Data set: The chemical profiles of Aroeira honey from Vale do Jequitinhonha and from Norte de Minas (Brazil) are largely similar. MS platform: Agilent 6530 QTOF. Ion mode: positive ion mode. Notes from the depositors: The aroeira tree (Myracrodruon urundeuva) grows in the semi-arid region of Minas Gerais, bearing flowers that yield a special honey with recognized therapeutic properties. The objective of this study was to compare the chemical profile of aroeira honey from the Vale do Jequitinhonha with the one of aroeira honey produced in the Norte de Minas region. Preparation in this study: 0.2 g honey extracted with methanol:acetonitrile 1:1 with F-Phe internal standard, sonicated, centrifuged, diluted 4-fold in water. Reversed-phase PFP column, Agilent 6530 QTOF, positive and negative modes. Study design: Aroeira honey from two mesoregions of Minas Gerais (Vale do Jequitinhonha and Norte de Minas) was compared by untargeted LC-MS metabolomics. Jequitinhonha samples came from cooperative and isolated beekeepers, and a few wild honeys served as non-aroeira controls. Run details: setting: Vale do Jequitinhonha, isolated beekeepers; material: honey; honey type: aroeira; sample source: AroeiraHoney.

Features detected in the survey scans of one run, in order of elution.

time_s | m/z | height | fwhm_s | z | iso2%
532 | 629.089 | 1.5e3 | 3 | - | -
532 | 401.032 | 1.5e3 | 4 | - | -
532 | 401.077 | 1.4e3 | 4 | - | -
532 | 449.076 | 1.1e3 | 4 | - | -
532 | 148.990 | 1.1e3 | 6 | - | -
532 | 583.137 | 1.1e3 | 4 | - | -
532 | 108.057 | 1.0e3 | 7 | - | -
532 | 143.045 | 1.0e3 | 5 | - | -
532 | 321.097 | 1.0e3 | 6 | - | -
532 | 263.023 | 1.0e3 | 6 | - | -
532 | 681.224 | 9.6e2 | 4 | - | -
533 | 135.044 | 3.5e3 | 7 | - | -
533 | 236.986 | 3.1e3 | 6 | - | -
533 | 305.151 | 2.0e3 | 4 | - | -
533 | 175.120 | 1.4e3 | 2 | - | -
533 | 121.099 | 1.0e3 | 4 | - | -
533 | 354.143 | 1.0e3 | 3 | - | -
533 | 179.070 | 9.9e2 | 5 | - | -
533 | 132.101 | 9.7e2 | 3 | - | -
533 | 118.981 | 2.8e3 | 6 | - | -
533 | 373.181 | 2.2e3 | 5 | - | -
533 | 297.242 | 1.9e3 | 8 | - | -
533 | 455.154 | 1.7e3 | 5 | - | -
533 | 347.085 | 1.3e3 | 17 | - | -
533 | 231.120 | 1.1e3 | 3 | - | -
533 | 249.048 | 9.9e2 | 5 | - | -
533 | 414.165 | 9.7e2 | 5 | - | -
534 | 105.035 | 1.9e3 | 9 | - | -
534 | 143.071 | 1.6e3 | 3 | - | -
534 | 464.154 | 1.5e3 | 3 | - | -
534 | 355.131 | 1.3e3 | 4 | - | -
534 | 235.026 | 1.2e3 | 11 | - | -
534 | 210.984 | 1.2e3 | 7 | - | -
534 | 160.991 | 1.0e3 | 6 | - | -
534 | 399.124 | 9.9e2 | 16 | - | -
534 | 285.123 | 3.4e3 | 4 | - | -
534 | 170.072 | 1.6e3 | 3 | - | -
534 | 147.984 | 1.3e3 | 7 | - | -
534 | 136.049 | 1.2e3 | 7 | - | -
534 | 175.123 | 1.2e3 | 3 | - | -
534 | 135.081 | 1.1e3 | 10 | - | -
534 | 107.050 | 1.1e3 | 12 | - | -
535 | 267.122 | 2.2e3 | 4 | - | -
535 | 287.111 | 1.7e3 | 14 | - | -
535 | 267.120 | 2.8e3 | 6 | - | -
535 | 116.069 | 1.2e3 | 5 | - | -
535 | 170.997 | 1.1e3 | 5 | - | -
535 | 223.064 | 9.6e2 | 14 | - | -
536 | 293.100 | 4.0e3 | 5 | - | -
536 | 329.167 | 1.6e3 | 2 | - | -
536 | 513.155 | 1.4e3 | 5 | - | -
536 | 215.124 | 1.0e3 | 9 | - | -
536 | 365.161 | 1.1e3 | 5 | - | -
537 | 281.102 | 1.0e3 | 7 | - | -
537 | 327.202 | 2.9e3 | 4 | - | -
537 | 126.968 | 1.2e3 | 9 | - | -
537 | 133.064 | 9.9e2 | 4 | - | -
538 | 151.075 | 9.9e2 | 7 | - | -
538 | 128.050 | 3.3e3 | 4 | - | -
538 | 122.969 | 9.9e2 | 20 | - | -
539 | 104.050 | 1.7e3 | 6 | - | -
539 | 325.072 | 1.1e3 | 4 | - | -
539 | 351.133 | 9.7e2 | 4 | - | -
539 | 153.129 | 3.3e3 | 5 | - | -
539 | 107.085 | 1.9e3 | 4 | - | -
539 | 263.074 | 1.2e3 | 4 | - | -
540 | 127.006 | 1.2e3 | 3 | - | -
540 | 195.156 | 2.4e3 | 3 | - | -
540 | 149.060 | 1.5e3 | 8 | - | -
540 | 108.082 | 1.2e3 | 9 | - | -
540 | 209.086 | 1.1e3 | 5 | - | -
541 | 239.127 | 3.1e3 | 5 | 1 | -
541 | 221.116 | 1.6e3 | 6 | - | -
541 | 179.107 | 1.2e3 | 3 | - | -
541 | 161.097 | 1.2e3 | 4 | - | -
541 | 349.096 | 1.2e3 | 6 | - | -
541 | 323.080 | 1.1e3 | 3 | - | -
541 | 267.061 | 9.9e2 | 4 | - | -
541 | 116.931 | 9.8e2 | 11 | - | -
541 | 261.110 | 2.8e3 | 5 | - | -
541 | 271.084 | 1.7e3 | 3 | - | -
541 | 133.101 | 1.4e3 | 5 | - | -
541 | 123.116 | 1.2e3 | 8 | - | -
541 | 259.115 | 1.1e3 | 11 | - | -
542 | 333.144 | 3.5e3 | 7 | - | -
542 | 303.108 | 2.0e3 | 3 | - | -
542 | 265.022 | 1.4e3 | 5 | - | -
543 | 347.122 | 2.0e3 | 19 | - | -
543 | 334.105 | 1.8e3 | 5 | - | -
543 | 305.156 | 1.3e3 | 7 | - | -
543 | 137.963 | 1.2e3 | 13 | - | -
543 | 274.108 | 1.2e3 | 6 | - | -
543 | 154.974 | 9.7e2 | 9 | - | -
543 | 363.163 | 3.9e3 | 4 | 1 | -
543 | 151.112 | 9.4e2 | 8 | - | -
544 | 245.137 | 2.5e3 | 13 | - | -
544 | 299.063 | 1.8e3 | 6 | - | -
544 | 299.104 | 2.2e3 | 6 | - | -
544 | 158.061 | 1.2e3 | 9 | - | -
545 | 284.104 | 1.8e3 | 4 | - | -
545 | 441.800 | 1.2e3 | 13 | - | -
545 | 275.146 | 2.6e3 | 5 | - | -
545 | 285.125 | 2.4e3 | 5 | - | -
545 | 243.942 | 1.2e3 | 3 | - | -
546 | 249.109 | 1.5e3 | 4 | - | -
546 | 124.076 | 1.2e3 | 5 | - | -
546 | 149.096 | 1.6e3 | 4 | - | -
546 | 372.158 | 1.6e3 | 5 | - | -
546 | 329.173 | 1.4e3 | 11 | - | -
546 | 140.957 | 1.3e3 | 7 | - | -
546 | 120.044 | 1.0e3 | 16 | - | -
547 | 107.073 | 3.3e3 | 54 | - | -
547 | 261.128 | 1.6e3 | 16 | - | -
547 | 167.107 | 1.6e3 | 8 | - | -
547 | 216.979 | 1.0e3 | 44 | - | -
547 | 134.893 | 1.0e3 | 12 | - | -
547 | 353.302 | 9.9e2 | 10 | - | -
547 | 267.120 | 2.5e3 | 6 | - | -
547 | 241.944 | 2.2e3 | 80 | - | -
547 | 109.028 | 1.2e3 | 34 | - | -
547 | 167.036 | 1.1e3 | 10 | - | -
547 | 188.071 | 1.1e3 | 4 | - | -
547 | 255.267 | 9.8e2 | 13 | - | -
548 | 258.114 | 1.7e3 | 4 | - | -
548 | 251.126 | 1.1e3 | 5 | - | -
548 | 201.123 | 1.0e3 | 9 | - | -
548 | 287.143 | 1.0e3 | 4 | - | -
548 | 166.959 | 9.9e2 | 7 | - | -
549 | 309.124 | 2.7e3 | 4 | - | -
549 | 377.143 | 1.6e3 | 8 | - | -
549 | 138.964 | 1.3e3 | 4 | - | -
550 | 121.029 | 3.2e3 | 30 | - | -
550 | 374.184 | 2.4e3 | 3 | - | -
550 | 176.987 | 2.0e3 | 5 | - | -
550 | 393.298 | 1.9e3 | 22 | - | -
550 | 349.151 | 1.2e3 | 5 | - | -
550 | 107.049 | 1.1e3 | 6 | - | -
550 | 383.299 | 2.5e3 | 5 | - | -
550 | 175.087 | 1.4e3 | 7 | - | -
550 | 216.123 | 1.4e3 | 16 | - | -
550 | 449.193 | 1.3e3 | 6 | - | -
550 | 123.011 | 1.2e3 | 4 | - | -
550 | 598.078 | 1.0e3 | 4 | - | -
550 | 537.292 | 9.7e2 | 2 | - | -
551 | 105.071 | 2.2e3 | 7 | - | -
551 | 399.260 | 1.6e3 | 5 | - | -
551 | 172.603 | 1.5e3 | 3 | - | -
551 | 349.176 | 1.5e3 | 4 | - | -
551 | 290.091 | 1.3e3 | 5 | - | -
551 | 119.086 | 1.3e3 | 9 | - | -
551 | 240.118 | 1.2e3 | 4 | - | -
551 | 137.062 | 1.2e3 | 3 | - | -
551 | 553.271 | 1.2e3 | 3 | - | -
551 | 287.113 | 1.1e3 | 4 | - | -
551 | 208.122 | 4.1e3 | 3 | - | -
551 | 172.101 | 3.9e3 | 4 | - | -
551 | 415.237 | 3.3e3 | 3 | - | -
551 | 111.081 | 3.2e3 | 4 | - | -
551 | 239.114 | 3.0e3 | 5 | - | -
551 | 191.075 | 3.0e3 | 4 | - | -
551 | 243.024 | 2.6e3 | 4 | - | -
551 | 511.169 | 2.5e3 | 3 | - | -
551 | 221.102 | 1.9e3 | 4 | - | -
551 | 111.012 | 1.8e3 | 5 | - | -
551 | 541.111 | 1.8e3 | 3 | - | -
551 | 281.045 | 1.7e3 | 4 | - | -
551 | 241.108 | 1.7e3 | 5 | - | -
551 | 223.063 | 1.6e3 | 5 | - | -
551 | 291.082 | 1.5e3 | 3 | - | -
551 | 225.062 | 1.5e3 | 5 | - | -
551 | 597.295 | 1.5e3 | 4 | - | -
551 | 533.260 | 1.3e3 | 4 | - | -
551 | 277.094 | 1.2e3 | 5 | - | -
551 | 571.144 | 1.2e3 | 2 | - | -
551 | 321.094 | 1.2e3 | 4 | - | -
551 | 383.032 | 1.1e3 | 2 | - | -
551 | 427.188 | 9.9e2 | 9 | - | -
551 | 361.143 | 9.8e2 | 7 | - | -
551 | 542.107 | 9.6e2 | 2 | - | -
551 | 105.047 | 9.5e2 | 5 | - | -
552 | 227.095 | 3.9e3 | 4 | - | -
552 | 199.118 | 3.5e3 | 4 | - | -
552 | 271.064 | 3.4e3 | 4 | - | -
552 | 509.172 | 3.2e3 | 4 | - | -
552 | 561.114 | 3.1e3 | 3 | 1 | 104
552 | 253.053 | 2.8e3 | 4 | - | -
552 | 259.121 | 2.6e3 | 4 | - | -
552 | 431.208 | 2.6e3 | 3 | - | -
552 | 393.123 | 2.2e3 | 4 | - | -
552 | 237.080 | 1.8e3 | 5 | - | -
552 | 267.063 | 1.8e3 | 7 | - | -
552 | 379.150 | 1.8e3 | 7 | - | -
552 | 248.097 | 1.6e3 | 4 | - | -
552 | 193.113 | 1.6e3 | 4 | - | -
552 | 439.234 | 1.5e3 | 5 | - | -
552 | 565.106 | 1.4e3 | 3 | - | -
552 | 581.267 | 1.4e3 | 3 | - | -
552 | 577.092 | 1.3e3 | 3 | - | -
552 | 497.236 | 1.3e3 | 5 | - | -
552 | 365.227 | 1.2e3 | 2 | - | -
552 | 551.257 | 1.2e3 | 4 | - | -
552 | 183.033 | 9.5e2 | 3 | - | -
552 | 541.225 | 3.2e3 | 5 | 1 | 47
552 | 143.002 | 3.0e3 | 5 | - | -
552 | 249.093 | 2.9e3 | 5 | - | -
552 | 469.132 | 2.8e3 | 4 | - | -
552 | 289.075 | 2.0e3 | 5 | - | -
552 | 245.067 | 1.9e3 | 4 | - | -
552 | 314.127 | 1.9e3 | 5 | - | -
552 | 527.229 | 1.6e3 | 3 | - | -
552 | 599.073 | 1.3e3 | 3 | - | -
552 | 457.206 | 1.3e3 | 3 | - | -
552 | 108.996 | 1.2e3 | 3 | - | -
552 | 323.109 | 1.0e3 | 5 | - | -
552 | 124.991 | 1.0e3 | 8 | - | -
553 | 371.184 | 2.4e3 | 4 | - | -
553 | 447.264 | 1.9e3 | 4 | - | -
553 | 108.084 | 1.9e3 | 10 | - | -
553 | 465.186 | 1.3e3 | 5 | - | -
553 | 105.034 | 1.2e3 | 22 | - | -
553 | 223.102 | 1.3e3 | 3 | - | -
553 | 443.140 | 1.0e3 | 6 | - | -
554 | 303.108 | 1.4e3 | 12 | - | -
554 | 128.144 | 1.2e3 | 20 | - | -
554 | 173.082 | 1.0e3 | 4 | - | -
554 | 427.179 | 1.0e3 | 6 | - | -
554 | 215.122 | 2.1e3 | 4 | - | -
554 | 233.130 | 1.8e3 | 9 | - | -
554 | 228.102 | 1.1e3 | 6 | - | -
554 | 411.199 | 1.0e3 | 3 | - | -
555 | 118.088 | 2.0e3 | 7 | - | -
555 | 170.997 | 1.4e3 | 19 | - | -
555 | 121.100 | 1.1e3 | 8 | - | -
555 | 259.115 | 2.2e3 | 5 | - | -
555 | 167.107 | 1.9e3 | 4 | - | -
555 | 257.100 | 1.7e3 | 4 | - | -
555 | 141.038 | 1.2e3 | 6 | - | -
555 | 382.147 | 1.0e3 | 14 | - | -
556 | 125.095 | 1.5e3 | 5 | - | -
556 | 411.164 | 2.4e3 | 5 | 1 | -
556 | 368.207 | 1.7e3 | 4 | - | -
556 | 217.105 | 1.7e3 | 7 | - | -
556 | 193.141 | 1.6e3 | 6 | - | -
556 | 299.142 | 1.0e3 | 5 | - | -
557 | 334.106 | 2.6e3 | 9 | - | -
557 | 319.174 | 2.3e3 | 6 | - | -
557 | 315.156 | 2.0e3 | 20 | - | -
557 | 473.829 | 1.2e3 | 13 | - | -
557 | 285.124 | 9.8e2 | 4 | - | -
557 | 513.162 | 9.7e2 | 5 | - | -
557 | 271.085 | 4.0e3 | 3 | - | -
557 | 289.163 | 3.1e3 | 7 | - | -
557 | 349.100 | 1.7e3 | 20 | - | -
557 | 169.075 | 1.2e3 | 7 | - | -
557 | 272.093 | 1.0e3 | 3 | - | -
558 | 215.082 | 2.1e3 | 5 | - | -
558 | 336.107 | 1.5e3 | 5 | - | -
558 | 279.159 | 1.4e3 | 15 | - | -
558 | 127.039 | 1.2e3 | 12 | - | -
558 | 255.108 | 1.2e3 | 5 | - | -
558 | 264.123 | 1.1e3 | 10 | - | -
558 | 178.087 | 2.5e3 | 4 | - | -
558 | 329.173 | 1.6e3 | 30 | - | -
558 | 288.109 | 1.1e3 | 2 | - | -
558 | 223.064 | 1.0e3 | 22 | - | -
559 | 390.193 | 1.4e3 | 7 | - | -
559 | 137.059 | 1.3e3 | 10 | - | -
559 | 279.163 | 1.1e3 | 5 | - | -
559 | 132.103 | 9.9e2 | 14 | - | -
559 | 109.069 | 1.2e3 | 6 | - | -
559 | 251.126 | 1.0e3 | 7 | - | -
560 | 337.090 | 1.2e3 | 7 | - | -
560 | 234.147 | 9.9e2 | 7 | - | -
560 | 347.124 | 1.8e3 | 19 | - | -
560 | 289.126 | 1.4e3 | 4 | - | -
560 | 414.272 | 1.2e3 | 8 | - | -
560 | 317.120 | 1.2e3 | 7 | - | -
561 | 439.158 | 1.8e3 | 3 | - | -
561 | 163.977 | 1.7e3 | 3 | - | -
561 | 123.117 | 1.1e3 | 7 | - | -
561 | 152.982 | 9.5e2 | 13 | - | -
561 | 286.203 | 2.9e3 | 4 | - | -
561 | 421.020 | 1.5e3 | 4 | - | -
561 | 109.064 | 1.3e3 | 5 | - | -
561 | 300.999 | 1.0e3 | 6 | - | -
561 | 164.986 | 1.0e3 | 3 | - | -
561 | 175.006 | 9.7e2 | 3 | - | -
562 | 107.050 | 4.0e3 | 4 | - | -
562 | 249.026 | 2.6e3 | 5 | - | -
562 | 191.002 | 2.6e3 | 5 | - | -
562 | 251.016 | 2.1e3 | 5 | - | -
562 | 483.148 | 2.1e3 | 4 | 1 | -
562 | 204.012 | 1.5e3 | 5 | - | -
562 | 147.984 | 1.5e3 | 5 | - | -
562 | 275.996 | 1.4e3 | 5 | - | -
562 | 316.976 | 1.3e3 | 4 | - | -
562 | 244.048 | 1.2e3 | 4 | - | -
562 | 172.062 | 1.2e3 | 4 | - | -
562 | 369.148 | 1.1e3 | 5 | - | -
562 | 345.151 | 9.5e2 | 8 | - | -
562 | 265.005 | 3.6e3 | 5 | - | -
562 | 347.085 | 1.7e3 | 11 | - | -
562 | 393.296 | 1.6e3 | 10 | - | -
562 | 441.802 | 1.6e3 | 54 | - | -
562 | 244.046 | 1.4e3 | 4 | - | -
562 | 385.052 | 1.3e3 | 3 | - | -
562 | 111.045 | 1.3e3 | 8 | - | -
562 | 275.142 | 1.3e3 | 5 | - | -
562 | 108.057 | 9.7e2 | 6 | - | -
562 | 427.037 | 9.6e2 | 4 | - | -
563 | 368.210 | 1.8e3 | 3 | - | -
563 | 305.154 | 1.7e3 | 15 | - | -
563 | 425.156 | 1.7e3 | 3 | - | -
563 | 365.102 | 1.4e3 | 9 | - | -
563 | 360.132 | 1.2e3 | 5 | - | -
563 | 373.184 | 2.9e3 | 5 | 1 | -
563 | 450.234 | 1.5e3 | 8 | - | -
563 | 359.132 | 1.2e3 | 3 | - | -
563 | 123.045 | 1.2e3 | 8 | - | -
563 | 216.123 | 1.1e3 | 3 | - | -
564 | 399.128 | 1.4e3 | 18 | - | -
564 | 371.228 | 2.5e3 | 5 | - | -
564 | 129.102 | 1.6e3 | 21 | - | -
564 | 201.122 | 1.3e3 | 13 | - | -
564 | 229.096 | 1.1e3 | 6 | - | -
564 | 365.110 | 1.0e3 | 4 | - | -
564 | 132.043 | 9.5e2 | 3 | - | -
565 | 388.256 | 1.7e3 | 3 | - | -
565 | 343.132 | 1.3e3 | 7 | - | -
565 | 137.060 | 1.2e3 | 7 | - | -
565 | 127.075 | 1.2e3 | 21 | - | -
565 | 174.056 | 1.5e3 | 7 | - | -
565 | 139.075 | 1.4e3 | 18 | - | -
565 | 345.214 | 1.1e3 | 2 | - | -
565 | 284.109 | 1.1e3 | 5 | - | -
566 | 273.124 | 2.7e3 | 7 | - | -
566 | 414.268 | 1.3e3 | 9 | - | -
566 | 382.148 | 1.0e3 | 19 | - | -
566 | 204.982 | 9.9e2 | 5 | - | -
566 | 183.092 | 2.7e3 | 5 | - | -
566 | 270.088 | 2.1e3 | 4 | - | -
566 | 167.035 | 1.2e3 | 19 | - | -
566 | 290.104 | 1.1e3 | 4 | - | -
566 | 349.186 | 1.0e3 | 5 | - | -
566 | 245.082 | 1.0e3 | 10 | - | -
566 | 463.170 | 1.0e3 | 24 | - | -
567 | 176.071 | 2.0e3 | 4 | - | -
567 | 371.163 | 1.0e3 | 3 | - | -
567 | 242.119 | 1.8e3 | 5 | - | -
567 | 485.164 | 1.4e3 | 10 | - | -
567 | 131.162 | 1.3e3 | 8 | - | -
567 | 245.138 | 1.1e3 | 4 | - | -
567 | 335.094 | 1.0e3 | 6 | - | -
567 | 215.084 | 1.0e3 | 7 | - | -
567 | 517.220 | 9.9e2 | 7 | - | -
567 | 367.064 | 9.8e2 | 6 | - | -
567 | 385.082 | 9.8e2 | 5 | - | -
568 | 114.092 | 1.6e3 | 19 | - | -
568 | 105.034 | 1.4e3 | 9 | - | -
568 | 197.012 | 1.3e3 | 5 | - | -
568 | 123.080 | 1.2e3 | 3 | - | -
568 | 158.097 | 1.1e3 | 9 | - | -
568 | 289.125 | 1.1e3 | 3 | - | -
568 | 287.139 | 3.4e3 | 4 | - | -
568 | 166.086 | 2.0e3 | 4 | - | -
568 | 209.117 | 1.7e3 | 5 | - | -
568 | 120.954 | 1.1e3 | 23 | - | -
569 | 120.082 | 2.5e3 | 6 | - | -
569 | 185.107 | 2.5e3 | 6 | - | -
569 | 148.040 | 1.4e3 | 10 | - | -
569 | 267.121 | 2.7e3 | 4 | - | -
569 | 407.191 | 2.6e3 | 4 | - | -
569 | 309.122 | 1.8e3 | 3 | - | -
569 | 133.927 | 1.7e3 | 78 | - | -
569 | 134.942 | 9.5e2 | 37 | - | -
570 | 158.060 | 1.5e3 | 9 | - | -
570 | 216.127 | 1.3e3 | 7 | - | -
570 | 152.904 | 1.2e3 | 24 | - | -
570 | 207.138 | 1.2e3 | 6 | - | -
570 | 132.102 | 1.1e3 | 10 | - | -
570 | 334.110 | 2.6e3 | 25 | - | -
570 | 161.061 | 1.6e3 | 14 | - | -
570 | 149.061 | 1.5e3 | 6 | - | -
570 | 311.140 | 1.1e3 | 4 | - | -
571 | 188.071 | 2.9e3 | 5 | - | -
571 | 307.078 | 2.3e3 | 8 | - | -
571 | 128.070 | 1.9e3 | 4 | - | -
571 | 284.112 | 1.7e3 | 6 | - | -
571 | 307.148 | 1.0e3 | 25 | - | -
571 | 337.090 | 3.1e3 | 5 | - | -
571 | 243.115 | 2.4e3 | 5 | - | -
571 | 307.082 | 2.1e3 | 6 | - | -
571 | 373.156 | 1.5e3 | 4 | - | -
571 | 127.039 | 1.4e3 | 13 | - | -
571 | 201.125 | 1.2e3 | 17 | - | -
571 | 245.134 | 1.2e3 | 5 | - | -
571 | 335.107 | 1.1e3 | 4 | - | -
571 | 170.995 | 9.7e2 | 5 | - | -
572 | 474.196 | 2.4e3 | 6 | - | -
572 | 289.164 | 2.1e3 | 6 | - | -
